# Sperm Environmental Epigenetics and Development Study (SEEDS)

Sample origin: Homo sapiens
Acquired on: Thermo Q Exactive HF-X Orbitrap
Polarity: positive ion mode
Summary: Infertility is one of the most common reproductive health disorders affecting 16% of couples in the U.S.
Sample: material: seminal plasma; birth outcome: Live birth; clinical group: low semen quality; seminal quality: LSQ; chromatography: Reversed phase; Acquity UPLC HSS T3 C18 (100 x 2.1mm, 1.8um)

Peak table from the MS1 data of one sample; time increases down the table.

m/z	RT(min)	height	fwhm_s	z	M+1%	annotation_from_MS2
84.0808	0.46	2.4e7	6	1	3
102.1152	0.48	4.9e8	5	1	0
146.1653	0.48	3.1e8	5	1	7	spermidine, C7H19N3 [M+H]+
203.2231	0.48	2.7e8	8	1	0	Spermine, C10H26N4 [M+H]+
93.6020	0.48	1.8e8	5	1	1
85.0887	0.48	1.7e8	6	-	-
129.1387	0.48	1.1e8	4	1	7	C7H17N2+
112.1122	0.48	8.4e7	6	1	7	C7H14N+
102.6169	0.48	5.9e7	5	-	-
183.1417	0.48	5.3e7	6	2	18
174.1364	0.48	3.1e7	6	2	18
204.2264	0.48	2.9e7	8	1	4
129.1387	0.49	1.1e8	4	1	7	C7H17N2+
119.0191	0.49	8.8e7	3	1	13
72.0809	0.49	5.3e7	4	1	4
86.9928	0.49	5.2e7	3	1	12
102.9703	0.49	4.6e7	7	-	-
89.1074	0.49	4.1e7	3	1	5
107.0009	0.49	3.0e7	4	-	-
123.0140	0.49	2.8e7	4	1	12
144.9477	0.49	2.8e7	4	-	-
132.9983	0.49	2.8e7	4	1	12
106.0042	0.49	2.7e7	4	-	-
84.9598	0.49	2.6e7	7	-	-
147.1129	0.51	1.8e8	9	1	10
204.1343	0.51	6.6e7	4	-	-
84.0809	0.51	5.2e7	5	1	1
261.1557	0.51	3.8e7	3	1	9
130.0864	0.53	9.2e7	3	-	-
158.9635	0.53	4.6e7	5	1	7
226.9515	0.56	4.7e8	5	-	-
242.9255	0.56	1.2e8	5	-	-
362.9262	0.56	6.0e7	5	-	-
191.0768	0.56	5.3e7	5	-	-
294.9389	0.56	5.2e7	5	-	-
174.9382	0.56	2.8e7	5	-	-
90.9767	0.58	2.5e8	3	-	-
142.9482	0.58	3.5e7	3	-	-
175.1191	0.60	1.1e9	5	1	7
156.0769	0.60	1.5e8	5	1	6	C6H9N3O2 [M+H]+
178.0588	0.60	7.4e7	3	-	-
110.0714	0.60	3.0e7	5	-	-
106.0499	0.62	7.3e7	4	1	4
104.1045	0.62	4.1e7	6	-	-
104.1044	0.62	2.8e7	3	-	-
258.1101	0.64	2.7e9	4	1	8
239.1060	0.64	3.6e8	3	1	8
184.0734	0.64	1.9e8	4	-	-	C5H15NO4P+
147.0766	0.64	1.7e8	4	1	6
84.0444	0.64	1.5e8	4	-	-
98.9842	0.64	1.4e8	4	-	-
102.0550	0.64	7.2e7	4	-	-
280.0919	0.64	5.8e7	4	-	-
98.9842	0.65	1.7e8	5	-	-
203.0526	0.68	1.6e8	4	1	6
235.0924	0.68	7.8e7	4	-	-
129.0659	0.68	6.8e7	3	-	-	C5H9N2O2+
319.1247	0.68	6.1e7	3	-	-
304.1614	0.68	4.7e7	4	-	-	C11H22N5O5+
87.0441	0.68	3.4e7	3	-	-
99.0441	0.68	3.1e7	4	-	-
433.2042	0.69	1.9e8	3	1	17	C16H29N6O8+
217.1057	0.69	1.2e8	3	-	-
244.0791	0.69	9.1e7	4	-	-	C8H15NNaO6+
144.0656	0.69	6.1e7	4	-	-	C6H10NO3+
208.1004	0.69	4.2e7	3	-	-
90.0550	0.69	3.6e7	7	-	-
126.0551	0.69	3.6e7	4	-	-	C6H8NO2+
205.0819	0.69	2.7e7	4	-	-
490.2152	0.71	6.3e7	3	-	-
157.0609	0.71	3.9e7	3	-	-
97.0285	0.71	3.3e7	8	-	-
169.0609	0.71	2.8e7	12	1	9	C7H9N2O3+
141.0659	0.71	2.4e7	3	-	-
116.0707	0.73	1.4e9	6	-	-
138.0550	0.73	4.4e8	5	1	8	C7H8NO2+
222.0972	0.73	4.3e8	3	1	11
276.1189	0.73	1.2e8	3	1	11	C10H18N3O6+
162.1125	0.73	1.2e8	3	-	-	C7H16NO3+
320.1087	0.73	6.5e7	4	-	-
168.0656	0.73	4.8e7	4	1	9
204.0867	0.74	1.2e9	5	1	0	C8H14NO5+
186.0762	0.74	4.6e8	5	1	9	C8H12NO4+
244.0792	0.74	3.7e8	7	1	9	C8H15NNaO6+
205.0900	0.74	1.0e8	5	1	3
126.0551	0.74	9.3e7	6	1	6	C6H8NO2+
345.6799	0.74	7.6e7	3	-	-
96.0444	0.74	5.7e7	5	1	4
376.1462	0.74	5.4e7	5	-	-	C13H22N5O8+
465.1693	0.74	5.4e7	4	1	17
250.1114	0.74	5.2e7	3	-	-
178.0711	0.74	3.5e7	4	1	6	C6H12NO5+
351.6155	0.74	2.7e7	4	2	24
277.1030	0.76	5.5e8	3	1	11	C10H17N2O7+
591.2926	0.76	6.9e7	3	2	54
336.1400	0.76	5.8e7	3	-	-
241.0819	0.76	3.7e7	3	-	-	C10H13N2O5+
296.1496	0.76	3.6e7	3	-	-
231.0985	0.76	2.8e7	3	-	-
131.1180	0.77	8.7e7	4	-	-	C6H15N2O+
